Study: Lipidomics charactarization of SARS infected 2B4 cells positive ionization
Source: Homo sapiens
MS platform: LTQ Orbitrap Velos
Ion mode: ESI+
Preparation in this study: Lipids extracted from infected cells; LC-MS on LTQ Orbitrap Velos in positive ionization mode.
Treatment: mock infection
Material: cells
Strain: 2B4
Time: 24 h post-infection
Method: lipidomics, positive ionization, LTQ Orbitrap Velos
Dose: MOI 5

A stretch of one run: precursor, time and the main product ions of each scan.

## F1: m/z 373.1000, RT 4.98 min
313.0952, 3 | 355.1691, 16 | 356.2105, 24 | 357.0581, 100 | 364.2836, 3

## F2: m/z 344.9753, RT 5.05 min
133.0800, 2 | 177.0800, 2 | 299.1330, 7 | 300.1472, 3 | 301.1639, 3 | 309.2161, 5 | 313.3263, 3 | 315.0481, 3 | 317.1506, 2 | 326.1301, 11 | 327.1316, 100 | 328.1678, 69 | 328.9431, 14

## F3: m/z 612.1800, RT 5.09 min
91.0572, 29 | 149.0444, 65 | 151.0408, 13 | 164.9199, 10 | 167.0546, 19 | 221.0832, 64 | 222.0840, 16 | 223.0790, 22 | 239.0949, 23 | 240.0955, 11 | 241.0911, 13 | 281.0500, 26 | 282.0509, 8 | 283.0478, 17 | 285.0085, 100 | 286.0090, 45 | 287.0055, 83 | 299.0603, 39 | 300.0603, 18 | 301.0574, 30 | 344.9716, 15 | 346.9720, 20 | 355.0676, 56 | 356.0690, 36 | 357.0656, 86 | 400.9777, 9 | 402.9826, 31 | 420.9890, 17

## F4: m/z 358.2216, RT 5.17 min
103.0750, 3 | 185.8818, 3 | 186.8838, 16 | 188.8702, 3 | 204.8942, 6 | 205.8885, 8 | 206.8903, 10 | 208.8854, 6 | 216.9482, 4 | 226.8962, 3 | 240.9120, 3 | 240.9473, 3 | 244.0857, 5 | 262.0961, 3 | 262.8591, 4 | 264.8934, 9 | 280.8702, 22 | 281.8636, 3 | 282.8654, 12 | 282.9036, 9 | 286.0086, 2 | 287.0060, 3 | 288.0053, 7 | 298.8806, 38 | 299.8741, 20 | 300.8759, 100 | 317.8856, 4 | 318.8864, 15

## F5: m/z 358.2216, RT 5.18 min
224.1071, 2 | 238.0336, 3 | 244.1652, 4 | 263.8842, 13 | 265.0472, 23 | 269.0035, 2 | 270.0236, 4 | 281.8546, 3 | 298.1732, 2 | 299.0781, 2 | 312.0909, 2 | 314.0027, 2 | 317.0060, 14 | 318.0142, 3 | 323.1000, 3 | 326.1506, 2 | 330.0969, 3 | 338.0560, 4 | 340.1113, 28 | 341.0920, 100 | 341.8422, 11 | 349.2971, 11 | 350.0912, 4

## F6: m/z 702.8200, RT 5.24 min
136.9184, 3 | 230.9053, 26 | 248.9161, 51 | 266.9268, 26 | 284.9386, 2 | 324.8913, 14 | 342.9019, 68 | 360.9127, 100 | 378.9235, 13 | 436.8855, 3 | 454.8996, 7

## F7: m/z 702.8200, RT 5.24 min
324.8627, 4 | 418.8492, 54 | 436.9103, 7 | 589.0323, 2 | 608.7996, 100 | 626.7695, 22 | 661.7358, 5 | 684.7340, 5 | 685.8277, 4

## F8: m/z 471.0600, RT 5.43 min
91.9638, 7 | 136.9536, 8 | 144.9588, 10 | 162.9696, 7 | 174.9692, 53 | 186.9687, 11 | 192.9798, 35 | 204.9793, 9 | 205.9562, 11 | 211.0050, 30 | 222.9900, 71 | 237.0207, 14 | 241.0004, 89 | 253.0150, 9 | 265.0159, 14 | 267.0312, 26 | 279.0310, 14 | 295.0249, 10 | 296.0341, 12 | 297.0421, 13 | 325.0361, 12 | 336.9823, 100 | 337.0363, 13 | 339.0516, 14 | 355.0466, 21 | 357.0623, 45 | 396.8571, 17 | 414.8676, 9

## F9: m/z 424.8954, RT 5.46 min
158.8956, 100 | 311.0646, 6 | 330.9449, 10 | 365.0813, 3 | 383.9546, 8 | 389.1212, 2 | 395.1462, 3 | 406.0777, 12 | 407.0700, 18 | 408.0862, 4 | 415.7252, 2

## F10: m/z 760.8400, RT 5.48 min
184.0789, 29 | 281.0158, 27 | 282.0762, 8 | 283.0544, 21 | 341.9825, 6 | 342.9111, 4 | 344.0313, 4 | 355.0168, 5 | 429.1356, 11 | 430.1280, 16 | 431.1163, 11 | 495.8707, 5 | 504.1876, 9 | 505.1847, 27 | 506.2065, 11 | 646.1182, 9 | 647.1139, 27 | 667.0209, 14 | 700.5634, 6 | 702.9190, 7 | 719.7218, 100 | 720.9039, 5 | 737.8848, 16 | 742.5582, 31 | 743.2415, 17 | 743.8791, 100 | 744.5432, 4 | 751.5920, 5

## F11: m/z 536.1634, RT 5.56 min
91.0572, 4 | 114.9620, 4 | 149.0443, 51 | 167.0548, 16 | 221.0835, 10 | 223.0625, 7 | 225.0421, 8 | 239.0942, 6 | 281.0500, 65 | 282.8981, 2 | 283.0290, 2 | 299.0605, 100 | 301.8701, 4 | 324.8859, 7 | 326.9642, 5 | 341.0160, 7 | 344.9750, 37 | 359.0270, 12 | 376.8855, 4 | 395.8559, 12 | 415.0347, 12 | 520.9146, 3

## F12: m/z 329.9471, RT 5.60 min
163.0463, 6 | 187.0663, 2 | 227.1748, 2 | 250.9584, 2 | 252.0990, 3 | 253.0806, 7 | 253.9462, 9 | 269.1882, 3 | 270.0843, 4 | 283.1592, 4 | 286.1205, 3 | 288.8321, 70 | 294.3025, 3 | 299.1319, 6 | 301.2807, 2 | 307.0327, 9 | 311.1894, 26 | 312.0074, 100 | 312.8904, 20 | 320.3159, 4 | 321.2372, 6
